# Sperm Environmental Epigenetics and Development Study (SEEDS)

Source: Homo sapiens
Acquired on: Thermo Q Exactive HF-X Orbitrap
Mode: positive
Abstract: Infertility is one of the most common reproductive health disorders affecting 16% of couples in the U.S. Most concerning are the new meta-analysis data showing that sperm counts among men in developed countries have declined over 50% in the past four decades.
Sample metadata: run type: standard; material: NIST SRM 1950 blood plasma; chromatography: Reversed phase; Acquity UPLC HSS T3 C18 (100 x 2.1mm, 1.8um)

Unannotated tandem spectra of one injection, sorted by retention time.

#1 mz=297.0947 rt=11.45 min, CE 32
(285.0478, 18)
(283.0295, 100)
(281.0500, 59)
(268.8202, 10)
(266.9998, 22)
(265.0214, 24)
(253.8677, 17)
(250.9009, 14)
(225.0792, 10)
(208.8836, 10)
(202.0207, 6)
(181.0831, 15)
(152.1150, 7)
(84.9599, 13)
(73.0469, 23)

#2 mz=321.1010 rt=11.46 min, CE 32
(307.0856, 66)
(306.9274, 5)
(289.1441, 7)
(289.0743, 100)
(275.0674, 6)
(231.0705, 7)
(224.8916, 4)
(206.8861, 4)
(80.9483, 3)

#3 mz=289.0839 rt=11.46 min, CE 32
(275.0751, 100)
(274.9466, 19)
(257.1136, 63)
(257.0575, 16)
(249.0787, 17)
(242.9311, 38)
(231.0695, 40)
(229.0800, 17)
(216.8773, 16)
(213.0585, 15)
(177.8218, 14)
(173.0133, 21)
(158.9945, 24)
(143.0012, 17)
(116.9852, 22)
(110.9756, 19)
(90.9477, 13)
(84.9599, 40)

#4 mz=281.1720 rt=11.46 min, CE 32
(267.0786, 61)
(249.1478, 75)
(248.9730, 53)
(208.8833, 60)
(180.8888, 65)
(149.0242, 100)
(84.9598, 95)
(80.9478, 61)

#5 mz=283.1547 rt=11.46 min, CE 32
(271.9839, 26)
(269.8905, 47)
(256.8857, 30)
(255.8829, 49)
(238.8795, 26)
(233.1187, 62)
(177.0901, 25)
(84.9601, 100)

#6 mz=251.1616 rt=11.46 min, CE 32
(236.9919, 71)
(233.1182, 33)
(223.0133, 17)
(219.0569, 18)
(218.9792, 64)
(206.9796, 100)
(205.1226, 18)
(202.9881, 15)
(188.9700, 83)
(173.0960, 18)
(173.0115, 46)
(161.0109, 36)
(155.0010, 13)
(145.1014, 23)
(99.0793, 20)
(98.9845, 33)
(84.9596, 33)
(80.9476, 16)

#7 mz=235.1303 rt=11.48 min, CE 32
(235.1310, 100)
(220.9074, 18)
(207.0538, 27)
(206.9801, 8)
(206.9306, 10)
(203.0555, 13)
(189.0430, 20)
(174.9047, 7)
(163.0291, 11)
(120.0522, 7)
(100.9920, 13)
(84.9599, 23)
(80.9482, 8)
(57.0702, 10)

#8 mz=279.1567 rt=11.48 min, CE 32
(279.1571, 100)
(269.8266, 7)
(265.9378, 8)
(251.0777, 10)
(247.0087, 8)
(235.8930, 10)
(235.0123, 13)
(233.0705, 21)
(232.9257, 28)
(218.8694, 9)
(216.9998, 11)
(214.9173, 8)
(208.8823, 20)
(190.8719, 10)
(176.8951, 9)
(153.0516, 10)
(149.0238, 89)
(84.9595, 29)
(82.0308, 7)
(80.9478, 22)

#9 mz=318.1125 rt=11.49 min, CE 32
(304.9404, 15)
(304.0960, 48)
(300.2004, 9)
(286.0876, 100)
(276.9028, 8)
(272.2081, 20)
(263.8961, 9)
(220.8850, 36)
(218.8694, 27)
(203.8823, 9)
(202.8738, 24)
(201.8675, 9)
(198.0338, 10)
(128.9634, 19)
(84.9374, 8)
(72.9373, 13)
(55.9346, 23)
(50.9298, 7)

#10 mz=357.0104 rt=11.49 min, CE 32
(86.0957, 100)

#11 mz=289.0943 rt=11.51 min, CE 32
(275.1367, 7)
(275.0773, 100)
(260.9310, 6)
(257.1143, 75)
(242.9277, 13)
(242.8723, 7)
(239.0940, 9)
(216.8721, 7)
(189.0056, 13)
(174.9895, 19)
(173.0106, 25)
(170.9959, 9)
(161.0111, 6)
(158.9951, 19)
(142.9999, 11)
(130.9998, 6)
(127.0056, 5)
(116.9844, 20)
(84.9600, 18)

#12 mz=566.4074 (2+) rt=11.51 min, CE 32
(606.8231, 55)
(467.9084, 100)
(419.8521, 73)
(302.8006, 49)
(291.8187, 48)
(262.2910, 44)
(204.3266, 41)
(149.2565, 41)
(86.1265, 40)

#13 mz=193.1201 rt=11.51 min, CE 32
(193.1238, 17)
(179.0599, 3)
(179.0229, 36)
(178.9643, 16)
(175.1121, 6)
(164.9801, 11)
(161.0122, 96)
(160.9526, 17)
(157.1011, 4)
(151.0279, 8)
(150.9684, 10)
(147.9653, 7)
(147.1166, 6)
(146.9676, 23)
(145.9639, 5)
(134.9738, 4)
(133.0173, 31)
(132.9578, 37)
(128.9573, 10)
(118.9422, 5)
(116.9628, 22)
(115.0069, 14)
(104.9637, 9)
(103.9392, 3)
(102.9702, 7)
(102.9472, 5)
(90.9478, 12)
(88.9682, 3)
(88.9327, 3)
(86.9525, 3)
(84.9597, 100)
(84.9298, 3)
(74.9527, 4)
(72.9372, 19)
(56.9651, 9)
(56.9424, 7)

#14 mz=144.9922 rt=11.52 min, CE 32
(143.1178, 3)
(117.0695, 2)
(116.9969, 5)
(102.9705, 9)
(100.9585, 4)
(99.0444, 7)
(98.9867, 8)
(88.0756, 3)
(86.9428, 3)
(84.9597, 100)
(71.9521, 2)
(56.9649, 2)

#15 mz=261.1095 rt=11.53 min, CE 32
(248.9058, 27)
(247.0482, 45)
(237.7511, 30)
(233.0994, 44)
(232.9710, 48)
(220.8821, 36)
(215.0872, 72)
(214.9584, 76)
(204.9390, 47)
(201.0445, 68)
(186.9304, 43)
(185.9278, 36)
(173.0491, 43)
(169.9253, 30)
(168.9237, 54)
(153.0237, 73)
(135.0127, 100)
(89.0286, 26)
(84.9597, 90)
(53.9963, 30)

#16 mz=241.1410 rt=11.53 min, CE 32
(229.9160, 10)
(229.0023, 17)
(227.9372, 27)
(227.1334, 10)
(227.0228, 11)
(226.9549, 7)
(223.1678, 6)
(223.1226, 7)
(219.9329, 9)
(211.0252, 8)
(209.1169, 24)
(208.9849, 9)
(203.9369, 9)
(201.9234, 32)
(200.9518, 8)
(196.9189, 7)
(185.9255, 8)
(183.9120, 100)
(182.9404, 15)
(181.0478, 5)
(121.1004, 5)
(105.0333, 15)
(99.0801, 11)
(84.9592, 15)
(81.0693, 6)
(58.0650, 5)
(55.9347, 6)

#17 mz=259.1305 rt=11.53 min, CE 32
(259.1305, 100)
(245.0489, 6)
(244.9273, 3)
(231.9691, 4)
(231.1422, 1)
(230.9589, 5)
(218.8680, 5)
(213.9595, 7)
(212.9457, 11)
(203.9389, 6)
(194.9368, 2)
(186.9366, 2)
(185.9294, 4)
(183.9126, 1)
(168.9250, 6)
(167.9178, 1)
(151.0740, 1)
(139.0725, 1)
(127.0498, 1)
(84.9597, 7)
(55.9344, 1)

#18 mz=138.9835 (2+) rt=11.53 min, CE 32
(250.6551, 100)
(125.0382, 94)

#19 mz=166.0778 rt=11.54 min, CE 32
(166.0769, 28)
(152.9692, 20)
(151.9710, 6)
(150.9507, 3)
(138.9538, 7)
(134.9585, 10)
(133.9605, 6)
(132.9413, 6)
(124.9744, 2)
(123.9757, 2)
(122.9582, 10)
(120.9790, 6)
(120.9431, 9)
(120.0804, 3)
(120.0204, 4)
(119.9449, 3)
(118.9637, 3)
(116.9617, 3)
(106.9638, 100)
(105.9656, 12)
(104.9484, 85)
(93.9560, 6)
(92.9482, 12)
(91.9399, 27)
(90.9480, 5)
(89.9698, 3)
(88.9683, 3)
(88.9534, 11)
(84.9598, 18)
(75.9458, 7)
(74.9525, 2)
(74.9377, 12)
(73.9377, 3)
(72.9371, 7)
(58.9430, 8)
(56.9423, 2)

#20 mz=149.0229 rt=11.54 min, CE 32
(149.0238, 43)
(96.7424, 7)
(84.9599, 100)
(70.4336, 6)
(67.9871, 6)

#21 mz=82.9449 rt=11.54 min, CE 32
(56.0497, 26)
(55.0545, 100)

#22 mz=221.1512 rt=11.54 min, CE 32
(207.0119, 24)
(205.7748, 12)
(175.0050, 68)
(163.0059, 100)
(161.0133, 47)
(160.9876, 25)
(148.9904, 12)
(144.9960, 34)
(134.9745, 13)
(118.9806, 27)
(99.0810, 16)
(90.9769, 24)
(84.9598, 67)
(54.0203, 13)

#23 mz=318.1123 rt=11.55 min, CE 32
(304.0956, 41)
(286.0854, 57)
(220.8851, 100)
(218.8670, 92)
(202.8745, 70)

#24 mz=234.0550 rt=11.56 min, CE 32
(220.9068, 14)
(220.0334, 25)
(202.0490, 90)
(192.0613, 17)
(174.0526, 64)
(173.0495, 29)
(158.9742, 20)
(156.0423, 30)
(145.0501, 100)
(132.9588, 14)
(102.9480, 21)
(90.9475, 32)
(84.9599, 30)
(72.9375, 26)
(55.9348, 28)

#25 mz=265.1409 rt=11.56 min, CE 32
(251.0087, 62)
(237.9098, 65)
(234.9600, 27)
(233.1183, 24)
(232.9970, 61)
(227.9543, 26)
(224.9255, 29)
(220.9938, 100)
(208.8846, 38)
(202.9863, 58)
(190.9848, 27)
(176.9011, 25)
(146.9749, 47)
(146.8920, 22)
(137.0587, 22)
(84.9599, 55)
(80.9479, 23)
(60.9719, 18)

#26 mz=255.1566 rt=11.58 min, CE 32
(241.9546, 18)
(241.0359, 37)
(240.9406, 59)
(237.1449, 48)
(229.0049, 10)
(227.0242, 19)
(226.9208, 12)
(225.0451, 19)
(223.1320, 100)
(222.9943, 22)
(214.9288, 19)
(213.0100, 27)
(212.9442, 11)
(211.0270, 16)
(208.9785, 15)
(203.9386, 12)
(196.9193, 31)
(195.0000, 11)
(186.9362, 12)
(169.7941, 9)
(168.9249, 11)
(159.1165, 10)
(139.0725, 39)
(115.8801, 10)
(84.9600, 86)
(80.9475, 22)
(71.0869, 9)

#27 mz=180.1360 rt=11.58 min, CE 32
(180.1375, 8)
(163.0385, 3)
(149.0251, 5)
(145.9672, 4)
(134.9966, 7)
(127.9553, 3)
(121.0085, 2)
(120.9792, 2)
(116.9858, 14)
(102.9694, 12)
(100.9528, 6)
(88.9525, 8)
(87.9444, 3)
(84.9597, 100)
(70.9420, 2)
(69.9338, 2)

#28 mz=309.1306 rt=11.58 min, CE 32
(309.1299, 100)
(296.3335, 1)
(262.8882, 4)
(236.8780, 1)
(220.8829, 1)
(218.8668, 2)
(217.2247, 1)
(209.8867, 1)
(208.8826, 4)
(206.8675, 1)
(190.8733, 2)
(162.0356, 1)
(144.9933, 1)
(82.9447, 1)
(80.9476, 1)
(72.9366, 2)

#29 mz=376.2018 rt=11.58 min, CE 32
(376.2021, 100)
(345.1917, 1)
(344.1729, 4)
(331.1872, 3)
(315.1878, 5)
(309.8752, 1)
(219.1116, 1)

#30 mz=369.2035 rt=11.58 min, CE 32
(161.1333, 100)
(150.1246, 67)
(147.1186, 82)
(138.9842, 56)
(135.1178, 80)
(57.9182, 55)

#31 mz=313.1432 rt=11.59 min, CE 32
(299.1314, 9)
(299.0614, 100)
(297.0468, 6)
(296.9578, 6)
(283.0305, 13)
(281.1138, 5)
(281.0503, 22)
(265.0205, 6)
(220.8841, 6)
(150.0623, 4)
(149.0238, 19)
(91.0544, 41)
(80.9472, 4)
(53.0388, 3)

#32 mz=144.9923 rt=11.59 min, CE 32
(143.1197, 2)
(127.0385, 2)
(117.0709, 2)
(117.0406, 2)
(116.9976, 4)
(102.9700, 9)
(100.9588, 3)
(99.0443, 7)
(98.9865, 9)
(88.0760, 3)
(84.9598, 100)

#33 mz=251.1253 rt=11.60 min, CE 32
(236.9907, 74)
(223.0696, 17)
(222.9399, 18)
(219.0570, 16)
(219.0173, 19)
(218.9783, 54)
(206.9797, 100)
(188.9697, 47)
(173.0109, 54)
(161.0108, 40)
(112.0387, 12)
(99.0804, 16)
(98.9842, 23)
(84.9592, 19)
(80.9480, 14)

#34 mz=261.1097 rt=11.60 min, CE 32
(247.0477, 37)
(232.9751, 35)
(220.8810, 34)
(218.8687, 28)
(214.9628, 71)
(204.9432, 42)
(203.9443, 32)
(201.0465, 73)
(186.9311, 34)
(169.9267, 54)
(168.9237, 50)
(155.0721, 24)
(155.0367, 39)
(153.0255, 88)
(135.0132, 100)
(115.0079, 34)
(102.9479, 28)
(84.9601, 76)
(71.9296, 25)

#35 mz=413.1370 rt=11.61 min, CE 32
(413.1414, 2)
(142.9387, 100)

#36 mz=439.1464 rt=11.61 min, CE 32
(425.1301, 100)
(407.2414, 2)
(407.1204, 43)
(363.1869, 10)
(345.1738, 29)
(327.1631, 42)
(325.1486, 2)
(309.1565, 4)
(245.1501, 3)
(217.0322, 2)
(199.0212, 2)
(190.9524, 3)
(172.9434, 11)
(154.9326, 20)
(136.9446, 2)
(136.9219, 21)
(56.9651, 11)

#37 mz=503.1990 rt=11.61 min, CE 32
(457.1570, 5)
(451.3625, 3)
(443.2837, 3)
(443.1409, 100)
(439.1493, 6)
(425.1303, 88)
(425.0016, 5)
(407.1216, 25)
(363.1765, 3)
(345.1740, 19)
(327.1646, 25)
(302.8023, 3)
(271.2054, 11)
(253.1938, 7)
(250.9508, 3)
(204.9706, 6)
(186.9594, 9)
(172.9441, 15)
(168.9481, 3)
(154.9325, 26)
(148.8223, 2)
(136.9217, 23)
(56.9651, 4)

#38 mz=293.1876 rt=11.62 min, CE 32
(293.1903, 100)
(279.9168, 15)
(266.9083, 9)
(248.8977, 27)
(230.8885, 6)
(220.8836, 22)
(218.8681, 10)
(202.8721, 15)
(174.9014, 10)
(164.9210, 14)
(143.8833, 6)
(84.9596, 12)
(84.9377, 6)
(51.9406, 5)

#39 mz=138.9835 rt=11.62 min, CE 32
(129.6664, 88)
(128.5195, 100)

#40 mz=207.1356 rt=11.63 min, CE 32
(207.1379, 95)
(193.0091, 14)
(192.9705, 100)
(179.9552, 10)
(178.9573, 97)
(177.9569, 21)
(175.0317, 9)
(174.9919, 26)
(173.0500, 10)
(165.0080, 24)
(164.9781, 31)
(163.9767, 10)
(161.0141, 14)
(160.9478, 39)
(157.9660, 10)
(146.9962, 48)
(146.9678, 72)
(145.9640, 31)
(144.9801, 8)
(142.9374, 9)
(133.9592, 8)
(131.9486, 10)
(128.9858, 10)
(128.9576, 48)
(127.0347, 10)
(120.9501, 10)
(116.9849, 20)
(103.9489, 9)
(100.9903, 13)
(99.0805, 43)
(90.9479, 16)
(85.9380, 8)
(84.9601, 58)
(84.9299, 18)
(72.9371, 12)
(56.9651, 10)
